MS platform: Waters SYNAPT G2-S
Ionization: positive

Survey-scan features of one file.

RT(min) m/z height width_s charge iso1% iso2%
6.36 140.062 1.5e2 11 - - -
6.36 138.959 9.6e1 6 - - -
6.37 130.153 1.7e2 3 - - -
6.38 174.125 1.4e2 5 - - -
6.38 181.102 1.2e2 5 - - -
6.39 194.113 3.7e2 16 - - -
6.39 183.109 3.4e2 3 - - -
6.39 179.059 1.7e2 15 - - -
6.39 144.977 1.5e2 10 - - -
6.40 89.933 2.4e2 8 - - -
6.40 275.080 1.8e2 6 - - -
6.40 235.045 9.9e1 5 - - -
6.40 141.930 7.7e1 6 - - -
6.41 219.052 4.1e2 5 - - -
6.41 130.002 2.3e2 4 - - -
6.41 170.092 2.0e2 10 - - -
6.41 138.985 1.5e2 5 - - -
6.41 144.985 1.5e2 7 - - -
6.41 384.270 1.5e2 3 - - -
6.41 115.000 8.7e1 15 - - -
6.42 192.155 4.3e2 9 - - -
6.42 200.143 4.0e2 13 - - -
6.42 284.296 2.1e2 8 - - -
6.42 183.093 2.0e2 2 - - -
6.42 199.176 1.3e2 5 - - -
6.42 112.961 8.4e1 4 - - -
6.43 137.958 2.5e2 11 - - -
6.43 161.092 2.2e2 4 - - -
6.43 201.883 1.9e2 25 - - -
6.43 138.966 1.8e2 18 - - -
6.43 140.991 1.1e2 15 - - -
6.43 115.957 9.4e1 5 - - -
6.45 154.980 2.1e2 5 - - -
6.45 144.074 1.8e2 8 - - -
6.45 184.988 8.6e1 15 - - -
6.46 301.077 4.4e2 8 - - -
6.46 258.882 1.2e2 12 - - -
6.46 177.124 7.7e1 8 - - -
6.48 171.095 4.2e2 10 - - -
6.48 409.190 3.3e2 4 - - -
6.48 172.128 1.7e2 21 - - -
6.48 218.107 1.5e2 10 - - -
6.48 210.109 1.0e2 6 - - -
6.50 214.915 4.2e2 8 - - -
6.50 229.103 2.3e2 7 - - -
6.50 105.027 1.4e2 15 - - -
6.50 218.925 1.4e2 24 - - -
6.50 309.940 1.1e2 8 - - -
6.51 163.034 2.0e2 13 - - -
6.51 127.973 1.3e2 6 - - -
6.55 231.088 1.7e2 7 - - -
6.55 158.957 1.5e2 24 - - -
6.55 181.982 1.3e2 11 - - -
6.57 190.930 4.1e2 9 - - -
6.57 99.962 1.2e2 21 - - -
6.57 167.912 1.2e2 8 - - -
6.57 144.077 1.1e2 9 - - -
6.58 219.050 2.4e2 9 - - -
6.58 140.961 2.1e2 12 - - -
6.58 222.956 1.3e2 6 - - -
6.58 236.939 1.0e2 4 - - -
6.58 150.122 1.0e2 6 - - -
6.58 140.986 7.4e1 7 - - -
6.60 230.888 2.4e2 5 - - -
6.60 156.957 1.2e2 10 - - -
6.60 143.034 7.1e1 7 - - -
6.61 182.959 3.3e2 8 - - -
6.61 114.960 2.3e2 14 - - -
6.63 161.007 2.4e2 6 - - -
6.63 261.129 1.8e2 18 - - -
6.63 124.950 1.7e2 13 - - -
6.64 166.953 1.8e2 20 - - -
6.64 168.952 1.7e2 10 - - -
6.66 183.108 3.5e2 7 - - -
6.66 219.055 2.8e2 6 - - -
6.66 199.147 2.2e2 24 - - -
6.66 115.959 2.1e2 7 - - -
6.66 275.145 9.1e1 6 - - -
6.66 251.126 8.3e1 7 - - -
6.67 209.924 2.4e2 7 - - -
6.67 175.107 2.1e2 8 - - -
6.67 122.055 1.3e2 16 - - -
6.67 170.972 1.2e2 25 - - -
6.69 111.961 2.1e2 13 - - -
6.69 187.123 1.3e2 12 - - -
6.71 208.941 2.0e2 20 - - -
6.71 177.123 1.8e2 15 - - -
6.71 127.974 1.6e2 9 - - -
6.71 261.133 1.3e2 8 - - -
6.75 184.882 2.7e2 9 - - -
6.75 222.957 1.7e2 7 - - -
6.75 241.883 1.6e2 12 - - -
6.75 118.059 1.3e2 17 - - -
6.75 195.997 1.1e2 8 - - -
6.75 110.003 9.6e1 7 - - -
6.77 460.325 2.8e2 7 - - -
6.77 199.177 2.0e2 9 - - -
6.77 245.137 1.5e2 9 - - -
6.77 157.999 1.4e2 4 - - -
6.78 281.103 1.6e2 16 - - -
6.78 197.076 1.2e2 8 - - -
6.78 159.112 7.6e1 12 - - -
6.80 138.984 2.4e2 15 - - -
6.80 277.099 2.1e2 4 - - -
6.80 131.945 1.8e2 21 - - -
6.80 195.119 1.4e2 15 - - -
6.80 126.982 1.2e2 21 - - -
6.80 92.960 1.0e2 13 - - -
6.81 413.274 3.2e2 16 - - -
6.81 279.866 1.5e2 14 - - -
6.81 199.150 1.2e2 10 - - -
6.83 268.908 2.3e2 8 - - -
6.83 327.204 2.3e2 12 - - -
6.83 257.099 1.2e2 8 - - -
6.86 149.019 2.8e2 24 - - -
6.86 174.184 1.1e2 8 - - -
6.86 236.163 1.0e2 10 - - -
6.86 199.175 1.9e2 4 - - -
6.86 136.926 1.4e2 7 - - -
6.86 307.864 1.1e2 8 - - -
6.88 312.329 2.4e2 22 - - -
6.88 277.095 2.4e2 4 - - -
6.88 115.957 1.4e2 16 - - -
6.88 208.937 1.3e2 9 - - -
6.90 214.138 2.0e2 30 - - -
6.90 130.002 1.5e2 8 - - -
6.91 181.104 2.0e2 6 - - -
6.91 127.974 2.0e2 4 - - -
6.91 170.092 1.2e2 8 - - -
6.91 173.045 1.2e2 6 - - -
6.91 90.969 9.0e1 8 - - -
6.91 347.823 8.8e1 9 - - -
6.92 158.092 3.3e2 8 - - -
6.92 124.951 2.0e2 4 - - -
6.92 138.967 1.6e2 6 - - -
6.92 167.913 1.5e2 13 - - -
6.92 182.186 1.2e2 6 - - -
6.93 245.135 3.9e2 6 - - -
6.93 170.973 2.5e2 7 - - -
6.93 229.141 2.3e2 9 - - -
6.93 95.966 2.3e2 5 - - -
6.93 429.249 2.0e2 13 - - -
6.93 174.124 1.1e2 14 - - -
6.93 181.983 9.7e1 9 - - -
6.96 137.958 2.2e2 13 - - -
6.96 158.956 2.1e2 6 - - -
6.96 184.881 1.4e2 12 - - -
6.96 261.129 1.4e2 17 - - -
6.96 97.985 1.3e2 26 - - -
6.96 114.957 1.0e2 6 - - -
6.96 177.945 9.6e1 6 - - -
6.97 497.252 3.6e2 6 - - -
6.97 118.080 2.0e2 13 - - -
6.97 414.277 1.0e2 6 - - -
6.97 163.033 7.2e1 5 - - -
6.99 182.957 3.5e2 4 - - -
6.99 122.054 1.1e2 3 - - -
6.99 279.863 9.9e1 4 - - -
7.00 102.006 3.9e2 35 - - -
7.00 268.910 3.0e2 9 - - -
7.00 99.963 1.4e2 13 - - -
7.00 441.309 1.0e2 4 - - -
7.00 76.998 9.4e1 9 - - -
7.00 313.907 8.1e1 5 - - -
7.01 190.930 4.0e2 3 - - -
7.01 309.188 1.7e2 6 - - -
7.01 197.124 1.6e2 21 - - -
7.01 97.954 1.5e2 12 - - -
7.01 156.075 1.5e2 14 - - -
7.01 138.957 1.4e2 6 - - -
7.01 277.102 9.2e1 6 - - -
7.02 334.226 3.3e2 4 - - -
7.02 94.959 3.1e2 7 - - -
7.02 192.942 2.9e2 12 - - -
7.02 307.864 1.7e2 4 - - -
7.03 102.007 4.4e2 6 - - -
7.03 199.090 3.9e2 12 - - -
7.03 200.140 3.7e2 3 - - -
7.03 236.167 2.9e2 2 - - -
7.03 142.962 2.5e2 7 - - -
7.03 171.094 2.2e2 18 - - -
7.03 384.270 1.2e2 4 - - -
7.03 317.053 9.8e1 7 - - -
7.04 191.938 3.8e2 6 - - -
7.04 172.972 2.7e2 4 - - -
7.04 131.924 1.1e2 6 - - -
7.05 222.957 1.4e2 13 - - -
7.05 429.246 1.3e2 18 - - -
7.06 209.925 2.5e2 6 - - -
7.06 304.216 2.1e2 5 - - -
7.06 197.126 1.5e2 5 - - -
7.06 140.989 1.3e2 6 - - -
7.07 179.058 1.5e2 4 - - -
7.07 383.265 9.3e1 4 - - -
7.08 245.137 2.5e2 5 - - -
7.08 144.075 1.7e2 26 - - -
7.08 138.985 1.6e2 13 - - -
7.08 92.960 1.1e2 5 - - -
7.08 230.141 9.7e1 7 - - -
7.08 136.916 9.5e1 3 - - -
7.10 112.950 4.3e2 10 - - -
7.10 145.030 1.5e2 18 - - -
7.10 112.961 1.5e2 4 - - -
7.10 273.131 1.4e2 12 - - -
7.10 138.981 1.1e2 7 - - -
7.10 215.086 8.9e1 6 - - -
7.11 259.151 4.5e2 9 - - -
7.11 156.038 3.8e2 13 - - -
7.11 503.319 3.6e2 6 - - -
7.11 137.959 2.3e2 18 - - -
7.11 150.121 2.0e2 5 - - -
7.11 90.971 1.7e2 7 - - -
7.11 192.143 1.6e2 24 - - -
7.12 231.118 4.5e2 5 - - -
7.12 219.053 3.3e2 7 - - -
7.12 541.279 3.3e2 7 - - -
7.12 284.238 2.1e2 12 - - -
7.12 161.091 1.7e2 16 - - -
7.12 183.091 9.0e1 6 - - -
7.13 130.060 1.4e2 9 - - -
7.13 101.943 1.2e2 10 - - -
7.14 115.000 1.2e2 8 - - -
7.18 149.018 3.3e2 13 - - -
7.18 284.299 1.9e2 16 - - -
7.18 122.052 1.0e2 11 - - -
7.20 214.917 3.5e2 6 - - -
7.21 163.032 8.2e1 8 - - -
7.23 190.931 3.2e2 17 - - -
7.23 127.951 8.3e1 9 - - -
7.23 293.113 7.9e1 6 - - -
7.24 569.334 4.5e2 5 - - -
7.24 161.007 2.8e2 5 - - -
7.24 172.108 2.0e2 17 - - -
7.24 307.860 1.6e2 8 - - -
7.24 215.140 1.2e2 7 - - -
7.26 585.305 2.5e2 5 - - -
7.26 179.061 1.6e2 16 - - -
7.26 170.973 1.4e2 9 - - -
7.26 114.085 1.2e2 9 - - -
7.26 104.064 1.2e2 7 - - -
7.27 547.346 3.0e2 4 - - -
7.27 201.884 2.2e2 19 - - -
7.27 318.230 2.1e2 13 - - -
7.27 197.125 2.0e2 6 - - -
7.27 287.148 1.6e2 6 - - -
7.27 317.051 1.6e2 19 - - -
7.27 114.959 1.4e2 13 - - -
7.28 230.887 2.8e2 20 - - -
7.28 312.329 2.7e2 4 - - -
7.28 195.118 1.6e2 14 - - -
7.28 241.106 1.4e2 7 - - -
7.29 174.124 1.2e2 10 - - -
7.29 105.947 1.0e2 18 - - -
7.30 94.959 3.5e2 4 - - -
7.30 111.961 2.9e2 6 - - -
7.30 235.046 1.5e2 3 - - -
7.30 258.886 1.4e2 19 - - -
7.30 153.087 1.1e2 4 - - -
7.30 112.961 1.0e2 3 - - -
7.31 118.080 2.1e2 15 - - -
7.31 384.274 7.1e1 6 - - -
7.33 613.359 3.4e2 3 - - -
7.34 591.379 4.1e2 5 - - -
7.34 184.109 2.0e2 9 - - -
7.34 118.059 1.6e2 8 - - -
7.34 187.122 1.4e2 22 - - -
7.35 268.910 2.9e2 17 - - -
7.35 161.091 2.4e2 7 - - -
7.35 222.957 2.1e2 8 - - -
7.35 157.998 1.8e2 8 - - -
7.35 179.101 1.3e2 8 - - -
7.35 252.024 1.2e2 6 - - -
7.39 209.113 2.2e2 10 - - -
7.39 130.002 2.1e2 5 - - -
7.39 167.912 2.0e2 15 - - -
7.39 366.143 1.8e2 9 - - -
7.39 114.961 1.5e2 5 - - -
7.42 251.124 1.3e2 13 - - -
7.44 289.163 3.4e2 15 - - -
7.44 171.145 3.1e2 12 - - -
7.44 140.063 2.2e2 73 - - -
7.44 135.988 1.6e2 8 - - -
7.44 214.140 1.5e2 11 - - -
7.44 164.139 1.3e2 7 - - -
7.44 231.100 1.0e2 8 - - -
7.45 101.933 1.1e2 22 - - -
7.47 141.955 3.6e2 11 - - -
7.47 144.977 2.5e2 5 - - -
7.47 115.958 2.4e2 27 - - -
7.47 145.030 2.3e2 28 - - -
7.47 131.945 2.2e2 24 - - -
7.47 293.108 1.9e2 16 - - -
7.47 149.019 1.8e2 17 - - -
7.47 281.053 1.6e2 14 - - -
7.47 143.102 1.6e2 6 - - -
7.47 99.963 1.5e2 9 - - -
7.47 227.123 1.1e2 11 - - -
7.48 285.130 1.6e2 8 - - -
7.48 144.074 1.2e2 6 - - -
7.48 325.164 1.0e2 9 - - -
7.49 188.163 2.5e2 9 - - -
7.49 237.147 2.0e2 9 - - -
7.51 177.123 1.7e2 6 - - -
7.51 97.955 1.5e2 15 - - -
7.51 193.079 1.1e2 11 - - -
7.53 158.186 2.7e2 6 - - -
7.53 236.938 2.3e2 12 - - -
7.53 216.126 2.2e2 12 - - -
7.53 158.957 2.1e2 18 - - -
7.53 91.047 1.3e2 16 - - -
7.56 231.118 1.4e2 16 - - -
7.59 137.958 3.2e2 11 - - -
7.59 241.883 1.5e2 20 - - -
7.59 99.506 1.1e2 23 - - -
7.62 163.036 1.8e2 22 - - -
7.62 105.948 1.2e2 29 - - -
7.65 112.949 3.4e2 13 - - -
7.65 312.329 2.2e2 26 - - -
7.65 289.130 1.7e2 8 - - -
7.67 201.884 2.4e2 37 - - -
7.67 284.239 2.2e2 8 - - -
7.67 257.192 2.0e2 15 - - -
7.67 117.085 1.8e2 17 - - -
7.67 140.990 1.7e2 10 - - -
7.67 195.097 1.2e2 26 - - -
7.69 285.131 2.8e2 23 - - -
7.69 227.126 2.7e2 33 - - -
7.69 245.136 2.6e2 24 - - -
7.69 170.092 2.0e2 34 - - -
7.69 179.057 1.6e2 13 - - -
7.69 219.896 7.0e1 10 - - -
7.73 199.092 3.9e2 23 - - -
7.73 83.043 1.5e2 11 - - -
7.73 135.075 1.3e2 21 - - -
7.76 97.985 1.2e2 13 - - -
7.76 279.866 1.2e2 14 - - -
7.81 429.250 2.8e2 30 - - -
7.85 178.063 1.3e2 9 - - -
7.88 125.980 4.0e2 19 - - -
7.88 124.950 1.5e2 21 - - -
7.88 199.178 1.4e2 10 - - -
7.88 117.928 1.3e2 14 - - -
7.88 82.008 1.3e2 19 - - -
7.91 190.928 4.4e2 26 - - -
7.93 289.144 2.3e2 20 - - -
7.93 317.056 1.3e2 14 - - -
7.95 219.137 3.6e2 8 - - -
7.95 283.049 3.1e2 8 - - -
7.95 222.958 2.6e2 9 - - -
7.95 174.080 1.3e2 11 - - -
7.97 207.097 2.1e2 20 - - -
7.97 163.035 1.8e2 8 - - -
7.97 163.108 9.5e1 7 - - -
7.98 158.185 3.6e2 5 - - -
7.98 139.002 3.5e2 5 - - -
7.98 167.101 2.2e2 10 - - -
7.98 277.142 2.1e2 12 - - -
7.98 307.864 2.0e2 37 - - -
7.98 258.148 1.7e2 16 - - -
8.02 182.958 3.8e2 7 - - -
8.02 151.917 2.6e2 38 - - -
8.02 233.074 2.1e2 12 - - -
8.02 284.297 1.7e2 25 - - -
8.02 293.114 1.4e2 21 - - -
8.04 214.915 3.7e2 9 - - -
8.04 231.119 2.2e2 11 - - -
8.04 149.018 2.0e2 30 - - -
8.04 163.072 1.6e2 16 - - -
8.07 118.021 3.3e2 13 - - -
8.07 115.959 2.7e2 16 - - -
8.07 170.090 1.7e2 8 - - -
8.09 269.135 3.7e2 7 - - -
8.09 312.328 2.8e2 23 - - -
8.09 105.064 2.3e2 12 - - -
8.09 179.059 2.2e2 16 - - -
8.09 218.107 1.4e2 20 - - -
8.09 112.960 1.3e2 12 - - -
8.11 273.109 4.1e2 8 - - -
8.11 258.151 1.7e2 13 - - -
8.11 144.076 9.9e1 13 - - -
8.13 271.115 3.7e2 9 - - -
8.13 181.105 2.6e2 47 - - -
8.13 209.075 1.1e2 12 - - -
8.15 112.950 4.6e2 72 - - -
8.15 301.078 4.5e2 29 - - -
8.15 345.193 4.0e2 13 - - -
8.15 192.945 3.1e2 27 - - -
8.15 209.926 2.1e2 28 - - -
8.15 145.030 1.9e2 24 - - -
8.18 281.053 2.2e2 16 - - -
8.18 296.018 1.7e2 8 - - -
8.18 144.978 1.5e2 9 - - -
8.22 116.970 3.5e2 18 - - -
8.22 118.059 2.6e2 17 - - -
8.22 184.881 2.5e2 22 - - -
8.22 199.146 1.9e2 21 - - -
8.22 163.033 1.5e2 13 - - -
8.22 215.038 1.1e2 11 - - -
8.24 158.091 2.7e2 26 - - -
8.24 117.085 1.6e2 7 - - -
